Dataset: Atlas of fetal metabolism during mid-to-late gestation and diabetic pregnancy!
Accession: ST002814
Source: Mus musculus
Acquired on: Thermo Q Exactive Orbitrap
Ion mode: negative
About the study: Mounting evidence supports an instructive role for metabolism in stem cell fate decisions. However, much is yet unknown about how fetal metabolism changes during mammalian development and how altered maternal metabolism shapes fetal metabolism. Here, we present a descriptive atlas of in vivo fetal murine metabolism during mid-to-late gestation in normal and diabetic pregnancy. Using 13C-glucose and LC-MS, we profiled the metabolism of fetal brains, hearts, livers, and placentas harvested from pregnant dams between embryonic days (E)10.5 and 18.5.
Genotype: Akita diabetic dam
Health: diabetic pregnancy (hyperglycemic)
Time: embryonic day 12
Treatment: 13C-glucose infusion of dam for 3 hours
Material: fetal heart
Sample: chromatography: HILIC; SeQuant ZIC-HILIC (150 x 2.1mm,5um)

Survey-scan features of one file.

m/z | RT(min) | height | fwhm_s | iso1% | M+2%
166.0457 | 11.63 | 1.1e4 | 131 | - | -
644.9705 | 11.63 | 9.1e3 | 14 | - | -
166.0471 | 11.63 | 8.2e3 | 86 | - | -
235.0238 | 11.68 | 4.5e4 | 17 | - | -
222.9986 | 11.68 | 1.1e4 | 17 | - | -
240.0214 | 11.68 | 9.1e3 | 94 | - | -
231.9142 | 11.68 | 8.7e3 | 83 | - | -
355.2341 | 11.68 | 8.3e3 | 17 | - | -
176.9408 | 11.74 | 3.6e4 | 104 | - | -
166.0132 | 11.74 | 3.5e4 | 28 | - | -
159.1125 | 11.74 | 2.5e4 | 24 | - | -
233.0293 | 11.74 | 1.9e4 | 21 | - | -
334.8950 | 11.74 | 1.1e4 | 76 | - | -
279.0720 | 11.74 | 1.1e4 | 14 | - | -
256.8895 | 11.74 | 9.3e3 | 87 | - | -
182.9347 | 11.80 | 8.4e4 | 59 | - | -
182.9874 | 11.80 | 6.9e4 | 72 | - | -
183.0278 | 11.80 | 3.7e4 | 24 | - | -
162.9591 | 11.80 | 2.0e4 | 86 | - | -
521.9811 | 11.80 | 1.4e4 | 41 | - | -
145.0127 | 11.80 | 1.2e4 | 17 | - | -
142.9617 | 11.80 | 1.0e4 | 90 | - | -
196.8936 | 11.86 | 2.3e4 | 65 | - | -
262.9072 | 11.86 | 1.6e4 | 94 | - | -
116.9441 | 11.86 | 1.1e4 | 17 | - | -
290.8929 | 11.86 | 1.1e4 | 31 | - | -
127.0386 | 11.86 | 1.1e4 | 499 | - | -
310.8767 | 11.86 | 9.7e3 | 80 | - | -
184.9257 | 11.86 | 9.0e3 | 17 | - | -
116.9100 | 11.86 | 9.0e3 | 17 | - | -
132.9829 | 11.86 | 8.3e3 | 48 | - | -
182.9736 | 11.92 | 4.8e4 | 129 | - | -
116.9131 | 11.92 | 2.9e4 | 45 | - | -
134.8932 | 11.92 | 2.5e4 | 65 | - | -
140.9812 | 11.92 | 2.5e4 | 17 | - | -
182.9983 | 11.92 | 2.4e4 | 21 | - | -
182.9761 | 11.92 | 2.2e4 | 362 | - | -
172.9160 | 11.92 | 1.2e4 | 90 | - | -
306.8964 | 11.92 | 1.2e4 | 80 | - | -
238.8877 | 11.92 | 1.1e4 | 90 | - | -
280.9041 | 11.92 | 9.9e3 | 76 | - | -
330.8791 | 11.92 | 8.8e3 | 80 | - | -
305.9710 | 11.92 | 8.6e3 | 31 | - | -
195.9046 | 11.97 | 1.5e5 | 65 | 9 | -
114.9326 | 11.97 | 1.2e5 | 61 | - | -
118.9254 | 11.97 | 7.4e4 | 58 | - | -
228.9308 | 11.97 | 7.3e4 | 97 | - | -
192.9102 | 11.97 | 5.3e4 | 58 | - | -
180.9568 | 11.97 | 4.7e4 | 93 | - | -
178.9019 | 11.97 | 4.4e4 | 71 | - | -
312.0102 | 11.97 | 3.9e4 | 97 | - | -
196.9021 | 11.97 | 3.6e4 | 68 | - | -
246.9290 | 11.97 | 3.1e4 | 90 | - | -
184.9367 | 11.97 | 1.7e4 | 80 | - | -
377.1409 | 11.97 | 1.5e4 | 400 | - | -
242.9129 | 11.97 | 1.1e4 | 90 | - | -
300.9020 | 11.97 | 1.0e4 | 41 | - | -
204.0038 | 11.97 | 9.8e3 | 14 | - | -
216.9335 | 11.97 | 9.2e3 | 31 | - | -
139.9740 | 11.97 | 8.7e3 | 62 | - | -
179.0337 | 11.97 | 8.6e3 | 27 | - | -
272.9212 | 11.97 | 8.3e3 | 97 | - | -
312.9131 | 11.97 | 8.2e3 | 24 | - | -
323.1449 | 12.03 | 1.2e5 | 24 | 14 | -
222.9139 | 12.03 | 7.3e4 | 100 | - | -
156.9197 | 12.03 | 3.1e4 | 68 | - | -
116.9403 | 12.03 | 2.8e4 | 28 | - | -
215.0462 | 12.03 | 2.3e4 | 435 | - | -
99.9242 | 12.03 | 2.2e4 | 85 | - | -
241.0093 | 12.03 | 2.0e4 | 38 | - | -
116.9225 | 12.03 | 1.8e4 | 31 | - | -
244.8740 | 12.03 | 1.8e4 | 38 | - | -
305.9934 | 12.03 | 1.7e4 | 97 | - | -
236.8864 | 12.03 | 1.6e4 | 41 | - | -
165.9419 | 12.03 | 1.5e4 | 101 | - | -
485.1970 | 12.03 | 1.3e4 | 20 | - | -
116.9607 | 12.03 | 1.2e4 | 61 | - | -
367.1087 | 12.03 | 1.2e4 | 20 | - | -
116.9325 | 12.03 | 1.1e4 | 51 | - | -
189.9573 | 12.03 | 1.0e4 | 90 | - | -
258.8685 | 12.03 | 9.8e3 | 28 | - | -
280.8503 | 12.03 | 9.6e3 | 17 | - | -
176.8940 | 12.03 | 9.5e3 | 51 | - | -
346.8439 | 12.03 | 8.7e3 | 80 | - | -
201.9799 | 12.03 | 8.6e3 | 24 | - | -
194.9138 | 12.03 | 8.3e3 | 20 | - | -
272.8825 | 12.09 | 7.4e4 | 54 | - | -
345.1267 | 12.09 | 3.0e4 | 27 | - | -
194.9510 | 12.09 | 2.2e4 | 76 | - | -
182.9468 | 12.09 | 2.1e4 | 65 | - | -
116.9315 | 12.09 | 1.8e4 | 44 | - | -
216.8527 | 12.09 | 1.7e4 | 34 | - | -
176.0091 | 12.09 | 1.3e4 | 14 | - | -
154.9583 | 12.09 | 1.1e4 | 69 | - | -
166.0602 | 12.09 | 1.1e4 | 31 | - | -
194.9341 | 12.09 | 9.4e3 | 20 | - | -
136.8902 | 12.09 | 8.6e3 | 31 | - | -
200.9101 | 12.09 | 8.5e3 | 28 | - | -
138.9090 | 12.14 | 3.7e4 | 58 | - | -
316.8890 | 12.14 | 2.4e4 | 71 | - | -
294.9028 | 12.14 | 2.2e4 | 94 | - | -
377.9816 | 12.14 | 1.9e4 | 86 | - | -
200.9564 | 12.14 | 1.8e4 | 69 | - | -
148.9604 | 12.14 | 1.5e4 | 97 | - | -
290.0160 | 12.14 | 1.2e4 | 83 | - | -
172.8844 | 12.14 | 1.0e4 | 27 | - | -
288.8858 | 12.14 | 9.4e3 | 80 | - | -
188.9532 | 12.14 | 9.2e3 | 59 | - | -
214.9326 | 12.14 | 8.7e3 | 66 | - | -
116.9230 | 12.20 | 1.9e4 | 57 | - | -
273.8824 | 12.20 | 1.7e4 | 51 | - | -
312.9013 | 12.20 | 1.3e4 | 80 | - | -
168.9597 | 12.20 | 8.7e3 | 45 | - | -
212.8773 | 12.20 | 8.4e3 | 24 | - | -
210.0033 | 12.26 | 1.2e5 | 17 | - | -
112.0025 | 12.26 | 6.4e4 | 20 | - | -
183.9875 | 12.26 | 3.7e4 | 24 | - | -
116.9419 | 12.26 | 2.5e4 | 20 | - | -
116.9142 | 12.26 | 2.3e4 | 47 | - | -
182.9809 | 12.26 | 1.9e4 | 55 | - | -
194.8751 | 12.26 | 1.2e4 | 38 | - | -
232.9238 | 12.26 | 1.0e4 | 37 | - | -
237.0032 | 12.26 | 9.8e3 | 14 | - | -
253.0796 | 12.26 | 9.5e3 | 51 | - | -
234.1571 | 12.26 | 8.1e3 | 91 | - | -
182.9364 | 12.32 | 9.3e4 | 61 | - | -
183.0299 | 12.32 | 3.2e4 | 44 | - | -
393.0022 | 12.32 | 1.1e4 | 34 | - | -
163.0752 | 12.32 | 9.4e3 | 441 | - | -
349.0443 | 12.32 | 9.3e3 | 34 | - | -
345.0279 | 12.32 | 9.2e3 | 27 | - | -
327.0306 | 12.37 | 2.8e4 | 34 | - | -
145.0770 | 12.37 | 2.3e4 | 27 | - | -
166.0213 | 12.37 | 2.3e4 | 27 | - | -
160.9340 | 12.37 | 2.0e4 | 77 | - | -
185.0078 | 12.37 | 1.9e4 | 20 | - | -
269.0227 | 12.37 | 1.7e4 | 65 | - | -
145.0900 | 12.37 | 1.6e4 | 13 | - | -
303.0119 | 12.37 | 1.1e4 | 23 | - | -
145.0856 | 12.37 | 1.0e4 | 161 | - | -
278.9197 | 12.37 | 9.3e3 | 54 | - | -
175.0234 | 12.37 | 8.2e3 | 13 | - | -
219.0652 | 12.43 | 9.9e4 | 30 | 9 | -
245.0226 | 12.43 | 8.0e4 | 23 | - | -
291.0543 | 12.43 | 6.8e4 | 27 | - | -
285.0371 | 12.43 | 6.3e4 | 34 | - | -
319.0623 | 12.43 | 5.6e4 | 20 | - | -
287.0382 | 12.43 | 5.5e4 | 34 | - | -
223.0869 | 12.43 | 5.0e4 | 34 | - | -
269.0723 | 12.43 | 4.5e4 | 27 | - | -
334.1408 | 12.43 | 4.5e4 | 27 | - | -
356.1851 | 12.43 | 4.0e4 | 27 | - | -
381.2019 | 12.43 | 2.6e4 | 164 | - | -
385.0147 | 12.43 | 2.4e4 | 27 | - | -
293.1751 | 12.43 | 2.2e4 | 383 | - | -
281.0212 | 12.43 | 2.2e4 | 30 | - | -
265.0442 | 12.43 | 1.8e4 | 34 | - | -
285.0153 | 12.43 | 1.5e4 | 17 | - | -
188.0917 | 12.43 | 1.5e4 | 242 | - | -
427.1262 | 12.43 | 1.3e4 | 13 | - | -
233.1020 | 12.43 | 1.2e4 | 191 | - | -
301.0643 | 12.43 | 1.2e4 | 27 | - | -
240.1425 | 12.43 | 1.2e4 | 489 | - | -
329.0511 | 12.43 | 1.1e4 | 27 | - | -
116.9191 | 12.43 | 1.1e4 | 40 | - | -
433.1299 | 12.43 | 1.1e4 | 13 | - | -
166.0602 | 12.43 | 9.8e3 | 20 | - | -
262.1440 | 12.43 | 9.6e3 | 262 | - | -
386.1808 | 12.43 | 9.2e3 | 27 | - | -
215.0914 | 12.43 | 8.4e3 | 41 | - | -
386.9851 | 12.43 | 8.3e3 | 30 | - | -
185.0894 | 12.48 | 2.2e5 | 27 | 6 | -
265.0563 | 12.48 | 2.0e5 | 27 | 7 | -
313.1848 | 12.48 | 2.0e5 | 23 | 12 | -
198.9873 | 12.48 | 1.2e5 | 17 | - | -
115.9192 | 12.48 | 1.1e5 | 27 | - | -
229.0795 | 12.48 | 9.8e4 | 30 | - | -
203.0875 | 12.48 | 8.7e4 | 34 | - | -
251.0616 | 12.48 | 6.5e4 | 27 | - | -
188.9929 | 12.48 | 4.7e4 | 27 | - | -
234.0035 | 12.48 | 4.6e4 | 20 | - | -
331.1826 | 12.48 | 4.2e4 | 20 | - | -
118.0494 | 12.48 | 4.1e4 | 34 | - | -
138.9861 | 12.48 | 3.2e4 | 118 | - | -
433.1429 | 12.48 | 3.2e4 | 20 | - | -
347.1600 | 12.48 | 3.0e4 | 20 | - | -
357.0258 | 12.48 | 2.9e4 | 37 | - | -
241.0851 | 12.48 | 2.7e4 | 23 | - | -
353.1771 | 12.48 | 2.6e4 | 20 | - | -
419.1487 | 12.48 | 2.6e4 | 20 | - | -
351.0086 | 12.48 | 2.5e4 | 37 | - | -
476.1436 | 12.48 | 2.5e4 | 27 | - | -
201.0324 | 12.48 | 2.4e4 | 20 | - | -
309.0521 | 12.48 | 2.4e4 | 37 | 28 | -
374.1331 | 12.48 | 2.4e4 | 30 | - | -
206.0083 | 12.48 | 2.4e4 | 17 | - | -
453.1238 | 12.48 | 2.3e4 | 20 | - | -
146.0939 | 12.48 | 2.3e4 | 17 | - | -
100.9321 | 12.48 | 2.3e4 | 20 | - | -
351.1818 | 12.48 | 2.3e4 | 23 | - | -
